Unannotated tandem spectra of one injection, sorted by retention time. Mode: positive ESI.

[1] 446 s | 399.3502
[{"mz": 100.075, "i": 11} {"mz": 114.090, "i": 25} {"mz": 130.089, "i": 5} {"mz": 132.104, "i": 5} {"mz": 137.098, "i": 3} {"mz": 144.092, "i": 3} {"mz": 148.097, "i": 12} {"mz": 158.117, "i": 14} {"mz": 165.091, "i": 100} {"mz": 166.095, "i": 9} {"mz": 184.075, "i": 6} {"mz": 191.109, "i": 4} {"mz": 261.181, "i": 20} {"mz": 364.242, "i": 24} {"mz": 365.248, "i": 6}]

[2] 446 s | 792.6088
[{"mz": 114.091, "i": 4} {"mz": 158.118, "i": 4} {"mz": 261.181, "i": 16} {"mz": 262.185, "i": 3} {"mz": 364.244, "i": 100} {"mz": 365.247, "i": 20} {"mz": 366.251, "i": 2} {"mz": 792.612, "i": 5}]

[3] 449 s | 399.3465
[{"mz": 100.077, "i": 7} {"mz": 107.086, "i": 3} {"mz": 112.072, "i": 5} {"mz": 114.092, "i": 20} {"mz": 130.085, "i": 5} {"mz": 132.105, "i": 3} {"mz": 137.095, "i": 10} {"mz": 148.098, "i": 11} {"mz": 158.117, "i": 20} {"mz": 159.120, "i": 3} {"mz": 163.112, "i": 4} {"mz": 165.091, "i": 100} {"mz": 166.095, "i": 12} {"mz": 177.090, "i": 4} {"mz": 183.127, "i": 4} {"mz": 184.072, "i": 6} {"mz": 203.140, "i": 5} {"mz": 205.125, "i": 8} {"mz": 261.181, "i": 20} {"mz": 264.263, "i": 3} {"mz": 364.245, "i": 24} {"mz": 365.251, "i": 10}]

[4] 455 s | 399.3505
[{"mz": 100.076, "i": 9} {"mz": 114.091, "i": 18} {"mz": 130.087, "i": 5} {"mz": 137.098, "i": 4} {"mz": 148.095, "i": 13} {"mz": 149.097, "i": 3} {"mz": 158.117, "i": 15} {"mz": 165.092, "i": 100} {"mz": 166.095, "i": 18} {"mz": 174.110, "i": 3} {"mz": 177.092, "i": 4} {"mz": 183.129, "i": 3} {"mz": 184.074, "i": 5} {"mz": 191.101, "i": 4} {"mz": 203.138, "i": 4} {"mz": 205.125, "i": 7} {"mz": 261.178, "i": 13} {"mz": 364.245, "i": 29} {"mz": 365.244, "i": 5}]

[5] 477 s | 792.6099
[{"mz": 114.091, "i": 4} {"mz": 158.118, "i": 4} {"mz": 261.181, "i": 17} {"mz": 262.183, "i": 4} {"mz": 364.244, "i": 100} {"mz": 365.247, "i": 21} {"mz": 366.249, "i": 3} {"mz": 792.609, "i": 4}]

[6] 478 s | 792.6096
[{"mz": 114.091, "i": 5} {"mz": 158.117, "i": 4} {"mz": 261.181, "i": 16} {"mz": 307.263, "i": 3} {"mz": 364.244, "i": 100} {"mz": 365.248, "i": 19} {"mz": 366.246, "i": 2} {"mz": 792.605, "i": 5}]

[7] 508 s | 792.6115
[{"mz": 114.092, "i": 4} {"mz": 158.117, "i": 3} {"mz": 261.181, "i": 17} {"mz": 262.184, "i": 3} {"mz": 307.263, "i": 5} {"mz": 364.245, "i": 100} {"mz": 365.247, "i": 19} {"mz": 366.248, "i": 2} {"mz": 605.550, "i": 2} {"mz": 792.611, "i": 5}]

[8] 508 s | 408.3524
[{"mz": 82.064, "i": 4} {"mz": 86.098, "i": 4} {"mz": 124.999, "i": 9} {"mz": 165.090, "i": 11} {"mz": 184.074, "i": 100} {"mz": 185.076, "i": 5} {"mz": 264.268, "i": 60} {"mz": 265.272, "i": 24}]

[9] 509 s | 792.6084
[{"mz": 114.091, "i": 5} {"mz": 158.118, "i": 3} {"mz": 261.180, "i": 17} {"mz": 262.185, "i": 3} {"mz": 307.264, "i": 5} {"mz": 364.244, "i": 100} {"mz": 365.248, "i": 19} {"mz": 366.248, "i": 2} {"mz": 605.548, "i": 2} {"mz": 792.615, "i": 4}]

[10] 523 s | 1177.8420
[{"mz": 89.061, "i": 2} {"mz": 133.086, "i": 10} {"mz": 137.131, "i": 2} {"mz": 163.148, "i": 2} {"mz": 177.113, "i": 8} {"mz": 245.225, "i": 4} {"mz": 263.237, "i": 13} {"mz": 264.243, "i": 4} {"mz": 281.245, "i": 2} {"mz": 307.263, "i": 100} {"mz": 308.266, "i": 20} {"mz": 309.276, "i": 3} {"mz": 333.278, "i": 3} {"mz": 351.289, "i": 4} {"mz": 870.579, "i": 4} {"mz": 871.078, "i": 3}]

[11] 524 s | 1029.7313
[{"mz": 89.061, "i": 10} {"mz": 123.119, "i": 2} {"mz": 133.086, "i": 15} {"mz": 149.135, "i": 3} {"mz": 161.133, "i": 2} {"mz": 177.113, "i": 12} {"mz": 221.139, "i": 4} {"mz": 245.224, "i": 6} {"mz": 263.238, "i": 10} {"mz": 289.247, "i": 3} {"mz": 307.202, "i": 3} {"mz": 307.262, "i": 100} {"mz": 308.267, "i": 18} {"mz": 309.273, "i": 7} {"mz": 736.983, "i": 2} {"mz": 737.498, "i": 3} {"mz": 739.463, "i": 5} {"mz": 739.967, "i": 4} {"mz": 740.468, "i": 3} {"mz": 778.608, "i": 3} {"mz": 837.676, "i": 4} {"mz": 1029.734, "i": 3}]

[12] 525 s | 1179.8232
[{"mz": 89.060, "i": 3} {"mz": 123.118, "i": 2} {"mz": 133.088, "i": 8} {"mz": 149.133, "i": 2} {"mz": 177.109, "i": 5} {"mz": 245.227, "i": 6} {"mz": 246.231, "i": 3} {"mz": 263.238, "i": 9} {"mz": 264.241, "i": 4} {"mz": 281.250, "i": 3} {"mz": 289.253, "i": 3} {"mz": 305.249, "i": 2} {"mz": 307.263, "i": 100} {"mz": 308.268, "i": 23} {"mz": 309.274, "i": 4} {"mz": 333.278, "i": 3} {"mz": 345.277, "i": 2} {"mz": 351.292, "i": 3} {"mz": 870.576, "i": 5} {"mz": 871.081, "i": 5} {"mz": 1177.830, "i": 2} {"mz": 1179.821, "i": 33}]

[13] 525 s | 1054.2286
[{"mz": 87.045, "i": 4} {"mz": 89.060, "i": 4} {"mz": 133.087, "i": 21} {"mz": 177.114, "i": 9} {"mz": 221.140, "i": 3} {"mz": 245.227, "i": 10} {"mz": 263.237, "i": 15} {"mz": 264.246, "i": 3} {"mz": 307.263, "i": 100} {"mz": 308.268, "i": 30} {"mz": 309.274, "i": 8} {"mz": 351.287, "i": 3} {"mz": 525.290, "i": 4} {"mz": 569.315, "i": 4} {"mz": 634.650, "i": 3} {"mz": 713.389, "i": 3} {"mz": 761.483, "i": 5} {"mz": 761.977, "i": 4} {"mz": 837.690, "i": 3} {"mz": 838.679, "i": 5} {"mz": 1051.740, "i": 4} {"mz": 1054.215, "i": 40}]

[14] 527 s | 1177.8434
[{"mz": 89.060, "i": 3} {"mz": 133.086, "i": 9} {"mz": 151.112, "i": 2} {"mz": 161.133, "i": 3} {"mz": 163.145, "i": 2} {"mz": 177.113, "i": 7} {"mz": 221.137, "i": 2} {"mz": 245.227, "i": 7} {"mz": 263.238, "i": 9} {"mz": 264.242, "i": 3} {"mz": 281.246, "i": 3} {"mz": 289.251, "i": 3} {"mz": 307.263, "i": 100} {"mz": 308.267, "i": 22} {"mz": 309.274, "i": 4} {"mz": 325.276, "i": 3} {"mz": 333.281, "i": 2} {"mz": 351.290, "i": 5} {"mz": 868.099, "i": 2} {"mz": 870.565, "i": 3} {"mz": 871.078, "i": 3} {"mz": 871.584, "i": 2}]

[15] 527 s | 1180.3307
[{"mz": 89.061, "i": 4} {"mz": 123.115, "i": 2} {"mz": 133.086, "i": 10} {"mz": 165.127, "i": 2} {"mz": 177.112, "i": 6} {"mz": 179.144, "i": 2} {"mz": 195.122, "i": 2} {"mz": 245.227, "i": 7} {"mz": 263.237, "i": 14} {"mz": 264.241, "i": 3} {"mz": 281.246, "i": 2} {"mz": 289.253, "i": 3} {"mz": 307.263, "i": 100} {"mz": 308.266, "i": 23} {"mz": 309.275, "i": 4} {"mz": 333.275, "i": 2} {"mz": 351.290, "i": 4} {"mz": 837.692, "i": 2} {"mz": 870.581, "i": 4} {"mz": 871.081, "i": 4} {"mz": 1178.350, "i": 3} {"mz": 1180.323, "i": 47}]

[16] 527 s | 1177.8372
[{"mz": 89.061, "i": 3} {"mz": 133.086, "i": 12} {"mz": 177.112, "i": 7} {"mz": 245.227, "i": 7} {"mz": 263.236, "i": 11} {"mz": 264.240, "i": 2} {"mz": 281.247, "i": 3} {"mz": 307.263, "i": 100} {"mz": 308.268, "i": 18} {"mz": 309.275, "i": 4} {"mz": 325.274, "i": 3} {"mz": 333.276, "i": 3} {"mz": 345.277, "i": 2} {"mz": 351.288, "i": 5} {"mz": 870.580, "i": 4} {"mz": 871.087, "i": 3}]

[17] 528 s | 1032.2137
[{"mz": 89.061, "i": 4} {"mz": 133.087, "i": 18} {"mz": 165.092, "i": 3} {"mz": 177.113, "i": 9} {"mz": 195.121, "i": 2} {"mz": 245.225, "i": 7} {"mz": 246.230, "i": 3} {"mz": 263.237, "i": 9} {"mz": 283.176, "i": 3} {"mz": 307.263, "i": 100} {"mz": 308.265, "i": 27} {"mz": 309.280, "i": 8} {"mz": 310.280, "i": 2} {"mz": 311.292, "i": 3} {"mz": 333.279, "i": 4} {"mz": 481.263, "i": 3} {"mz": 569.319, "i": 3} {"mz": 739.464, "i": 4} {"mz": 739.968, "i": 8} {"mz": 837.678, "i": 5} {"mz": 1030.223, "i": 3} {"mz": 1032.205, "i": 40}]

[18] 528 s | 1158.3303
[{"mz": 89.060, "i": 5} {"mz": 133.086, "i": 15} {"mz": 137.132, "i": 2} {"mz": 165.162, "i": 2} {"mz": 175.094, "i": 2} {"mz": 177.112, "i": 8} {"mz": 245.224, "i": 3} {"mz": 263.238, "i": 14} {"mz": 281.246, "i": 3} {"mz": 289.250, "i": 3} {"mz": 307.263, "i": 100} {"mz": 308.267, "i": 19} {"mz": 309.276, "i": 5} {"mz": 351.291, "i": 5}]

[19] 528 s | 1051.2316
[{"mz": 89.059, "i": 5} {"mz": 133.085, "i": 18} {"mz": 163.149, "i": 2} {"mz": 165.090, "i": 3} {"mz": 177.113, "i": 10} {"mz": 215.128, "i": 2} {"mz": 245.226, "i": 4} {"mz": 263.239, "i": 10} {"mz": 283.178, "i": 3} {"mz": 289.258, "i": 2} {"mz": 307.263, "i": 100} {"mz": 308.266, "i": 22} {"mz": 309.275, "i": 8} {"mz": 439.346, "i": 3} {"mz": 481.271, "i": 2} {"mz": 634.640, "i": 3} {"mz": 758.989, "i": 3} {"mz": 761.481, "i": 6} {"mz": 761.982, "i": 4} {"mz": 1047.730, "i": 6} {"mz": 1048.243, "i": 3} {"mz": 1048.733, "i": 2}]

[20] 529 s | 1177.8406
[{"mz": 89.061, "i": 3} {"mz": 133.087, "i": 12} {"mz": 145.086, "i": 3} {"mz": 165.126, "i": 2} {"mz": 177.112, "i": 6} {"mz": 245.227, "i": 6} {"mz": 263.236, "i": 12} {"mz": 264.243, "i": 3} {"mz": 281.248, "i": 4} {"mz": 289.253, "i": 3} {"mz": 307.263, "i": 100} {"mz": 308.266, "i": 21} {"mz": 309.274, "i": 4} {"mz": 333.275, "i": 2} {"mz": 351.289, "i": 3} {"mz": 870.579, "i": 2} {"mz": 871.087, "i": 5} {"mz": 871.582, "i": 2} {"mz": 1177.848, "i": 2}]

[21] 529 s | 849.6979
[{"mz": 89.061, "i": 4} {"mz": 95.087, "i": 3} {"mz": 133.086, "i": 14} {"mz": 137.136, "i": 3} {"mz": 147.119, "i": 3} {"mz": 149.132, "i": 4} {"mz": 165.091, "i": 12} {"mz": 166.095, "i": 3} {"mz": 177.112, "i": 7} {"mz": 184.076, "i": 5} {"mz": 195.125, "i": 3} {"mz": 245.229, "i": 7} {"mz": 263.237, "i": 10} {"mz": 307.263, "i": 64} {"mz": 308.268, "i": 16} {"mz": 309.275, "i": 6} {"mz": 398.385, "i": 5} {"mz": 418.399, "i": 4} {"mz": 661.611, "i": 16} {"mz": 662.618, "i": 8} {"mz": 794.489, "i": 4} {"mz": 849.696, "i": 100}]

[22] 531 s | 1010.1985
[{"mz": 89.060, "i": 7} {"mz": 133.086, "i": 10} {"mz": 175.096, "i": 4} {"mz": 177.113, "i": 8} {"mz": 188.103, "i": 4} {"mz": 245.228, "i": 7} {"mz": 263.237, "i": 9} {"mz": 289.254, "i": 3} {"mz": 307.263, "i": 100} {"mz": 308.266, "i": 27} {"mz": 309.276, "i": 7} {"mz": 333.279, "i": 3} {"mz": 613.341, "i": 2} {"mz": 717.451, "i": 4} {"mz": 717.949, "i": 3} {"mz": 837.673, "i": 4} {"mz": 838.688, "i": 2} {"mz": 1007.200, "i": 2} {"mz": 1007.696, "i": 3} {"mz": 1008.213, "i": 3} {"mz": 1008.653, "i": 2} {"mz": 1010.194, "i": 41}]

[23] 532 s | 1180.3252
[{"mz": 89.061, "i": 3} {"mz": 133.086, "i": 10} {"mz": 177.114, "i": 7} {"mz": 221.139, "i": 2} {"mz": 245.227, "i": 6} {"mz": 263.236, "i": 13} {"mz": 264.246, "i": 2} {"mz": 281.246, "i": 4} {"mz": 289.252, "i": 3} {"mz": 307.263, "i": 100} {"mz": 308.265, "i": 22} {"mz": 309.270, "i": 3} {"mz": 325.273, "i": 2} {"mz": 351.292, "i": 4} {"mz": 395.313, "i": 2} {"mz": 439.341, "i": 2} {"mz": 569.312, "i": 2} {"mz": 870.580, "i": 5} {"mz": 871.081, "i": 4} {"mz": 1177.828, "i": 2} {"mz": 1178.337, "i": 2} {"mz": 1180.322, "i": 48}]

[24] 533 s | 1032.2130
[{"mz": 89.060, "i": 5} {"mz": 95.086, "i": 3} {"mz": 133.086, "i": 19} {"mz": 163.147, "i": 2} {"mz": 165.092, "i": 3} {"mz": 177.112, "i": 10} {"mz": 239.152, "i": 3} {"mz": 245.228, "i": 5} {"mz": 263.238, "i": 9} {"mz": 265.250, "i": 3} {"mz": 307.263, "i": 100} {"mz": 308.266, "i": 24} {"mz": 309.274, "i": 6} {"mz": 351.294, "i": 3} {"mz": 364.244, "i": 2} {"mz": 437.234, "i": 3} {"mz": 739.459, "i": 5} {"mz": 739.972, "i": 4} {"mz": 837.693, "i": 3} {"mz": 1029.715, "i": 3} {"mz": 1030.216, "i": 3} {"mz": 1032.205, "i": 48}]

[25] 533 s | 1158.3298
[{"mz": 89.060, "i": 3} {"mz": 133.087, "i": 13} {"mz": 134.093, "i": 2} {"mz": 175.097, "i": 2} {"mz": 177.111, "i": 7} {"mz": 193.163, "i": 2} {"mz": 245.227, "i": 6} {"mz": 263.236, "i": 11} {"mz": 264.239, "i": 3} {"mz": 281.247, "i": 4} {"mz": 307.263, "i": 100} {"mz": 308.267, "i": 23} {"mz": 309.276, "i": 4} {"mz": 333.277, "i": 2} {"mz": 351.289, "i": 5}]

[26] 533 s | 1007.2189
[{"mz": 89.060, "i": 5} {"mz": 95.085, "i": 4} {"mz": 133.085, "i": 18} {"mz": 165.166, "i": 2} {"mz": 175.149, "i": 3} {"mz": 177.114, "i": 10} {"mz": 245.227, "i": 6} {"mz": 263.238, "i": 9} {"mz": 264.241, "i": 3} {"mz": 307.263, "i": 100} {"mz": 308.266, "i": 21} {"mz": 309.275, "i": 9} {"mz": 310.281, "i": 3} {"mz": 311.290, "i": 3} {"mz": 333.279, "i": 3} {"mz": 393.208, "i": 3} {"mz": 481.260, "i": 2} {"mz": 525.284, "i": 2} {"mz": 717.442, "i": 2} {"mz": 717.956, "i": 3} {"mz": 718.455, "i": 2} {"mz": 837.676, "i": 3}]

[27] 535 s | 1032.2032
[{"mz": 89.062, "i": 6} {"mz": 133.086, "i": 14} {"mz": 163.147, "i": 3} {"mz": 165.090, "i": 3} {"mz": 177.111, "i": 9} {"mz": 245.226, "i": 7} {"mz": 263.237, "i": 11} {"mz": 264.238, "i": 5} {"mz": 283.265, "i": 2} {"mz": 289.253, "i": 3} {"mz": 307.263, "i": 100} {"mz": 308.267, "i": 20} {"mz": 309.274, "i": 6} {"mz": 310.281, "i": 3} {"mz": 351.293, "i": 3} {"mz": 364.245, "i": 2} {"mz": 437.235, "i": 3} {"mz": 739.465, "i": 5} {"mz": 739.965, "i": 7} {"mz": 740.466, "i": 3} {"mz": 1029.715, "i": 4} {"mz": 1032.204, "i": 43}]

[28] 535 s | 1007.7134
[{"mz": 89.061, "i": 7} {"mz": 133.086, "i": 22} {"mz": 175.097, "i": 2} {"mz": 177.113, "i": 9} {"mz": 221.138, "i": 2} {"mz": 245.225, "i": 4} {"mz": 263.237, "i": 9} {"mz": 264.240, "i": 4} {"mz": 283.177, "i": 2} {"mz": 289.252, "i": 3} {"mz": 307.262, "i": 100} {"mz": 308.266, "i": 19} {"mz": 309.274, "i": 4} {"mz": 351.289, "i": 4} {"mz": 714.976, "i": 2} {"mz": 717.451, "i": 4} {"mz": 717.953, "i": 3} {"mz": 837.684, "i": 4}]

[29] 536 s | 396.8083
[{"mz": 112.076, "i": 4} {"mz": 113.090, "i": 3} {"mz": 114.091, "i": 16} {"mz": 128.107, "i": 4} {"mz": 132.101, "i": 5} {"mz": 137.094, "i": 4} {"mz": 148.096, "i": 13} {"mz": 149.098, "i": 5} {"mz": 158.119, "i": 15} {"mz": 165.092, "i": 100} {"mz": 166.093, "i": 11} {"mz": 184.073, "i": 23} {"mz": 205.119, "i": 7} {"mz": 261.181, "i": 15} {"mz": 264.268, "i": 16} {"mz": 364.246, "i": 35} {"mz": 365.248, "i": 7}]

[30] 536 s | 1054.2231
[{"mz": 89.062, "i": 6} {"mz": 123.117, "i": 3} {"mz": 133.086, "i": 19} {"mz": 145.089, "i": 3} {"mz": 177.113, "i": 8} {"mz": 178.118, "i": 2} {"mz": 245.227, "i": 8} {"mz": 263.235, "i": 10} {"mz": 283.262, "i": 3} {"mz": 307.263, "i": 100} {"mz": 308.267, "i": 25} {"mz": 309.274, "i": 7} {"mz": 351.290, "i": 3} {"mz": 352.300, "i": 2} {"mz": 481.258, "i": 3} {"mz": 634.642, "i": 3} {"mz": 761.479, "i": 4} {"mz": 761.987, "i": 5} {"mz": 837.685, "i": 4} {"mz": 1051.235, "i": 3} {"mz": 1051.729, "i": 3} {"mz": 1054.217, "i": 52}]

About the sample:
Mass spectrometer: maXis
Sample: run type: blank; method: C18 RP-UHPLC, positive mode, maXis Impact
Project: GFOP - Food - Plate8 normalLQ
